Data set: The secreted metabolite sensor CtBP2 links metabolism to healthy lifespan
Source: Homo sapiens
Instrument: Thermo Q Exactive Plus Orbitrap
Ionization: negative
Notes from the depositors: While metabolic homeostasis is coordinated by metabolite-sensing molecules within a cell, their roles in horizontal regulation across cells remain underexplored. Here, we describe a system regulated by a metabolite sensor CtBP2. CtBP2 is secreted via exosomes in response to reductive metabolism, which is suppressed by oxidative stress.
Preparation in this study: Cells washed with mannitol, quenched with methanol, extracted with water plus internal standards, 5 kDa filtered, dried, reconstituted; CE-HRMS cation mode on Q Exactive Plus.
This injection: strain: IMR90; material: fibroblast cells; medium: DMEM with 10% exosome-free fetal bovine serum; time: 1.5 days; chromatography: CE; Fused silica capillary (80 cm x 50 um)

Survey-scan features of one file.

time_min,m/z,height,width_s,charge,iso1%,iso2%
4.69,111.045,7.4e4,3,-,-,-
4.69,231.051,7.4e4,4,-,-,-
4.69,229.035,7.4e4,4,-,-,-
4.69,155.035,7.4e4,4,-,-,-
4.69,137.024,7.4e4,3,-,-,-
4.69,319.030,7.2e4,4,-,-,-
4.69,259.046,7.2e4,3,-,-,-
4.69,207.087,7.1e4,2,-,-,-
4.69,251.004,7.1e4,3,-,-,-
4.69,335.025,7.0e4,3,-,-,-
4.69,263.004,6.9e4,3,-,-,-
4.69,216.999,6.9e4,3,-,-,-
4.69,139.040,6.9e4,3,-,-,-
4.69,369.067,6.8e4,3,-,-,-
4.69,295.030,6.7e4,3,-,-,-
4.69,223.009,6.7e4,3,-,-,-
4.69,305.015,6.6e4,3,-,-,-
4.69,319.067,6.6e4,3,-,-,-
4.69,259.009,6.6e4,3,-,-,-
4.69,333.046,6.5e4,4,-,-,-
4.69,185.045,6.4e4,3,-,-,-
4.69,261.061,6.4e4,4,-,-,-
4.69,365.072,6.4e4,4,-,-,-
4.69,233.066,6.3e4,2,-,-,-
4.69,157.050,6.3e4,3,-,-,-
4.69,367.051,6.2e4,3,-,-,-
4.69,365.036,6.1e4,3,-,-,-
4.69,297.046,6.0e4,3,-,-,-
4.69,331.088,6.0e4,4,-,-,-
4.69,245.066,5.9e4,2,-,-,-
4.69,192.999,5.7e4,3,-,-,-
4.69,213.040,5.7e4,3,-,-,-
4.69,331.030,5.7e4,4,-,-,-
4.69,303.035,5.6e4,3,-,-,-
4.69,213.004,5.6e4,2,-,-,-
4.69,287.041,5.6e4,4,-,-,-
4.69,228.999,5.6e4,2,-,-,-
4.69,275.004,5.5e4,3,-,-,-
4.69,103.040,5.3e4,3,-,-,-
4.69,281.015,5.2e4,3,-,-,-
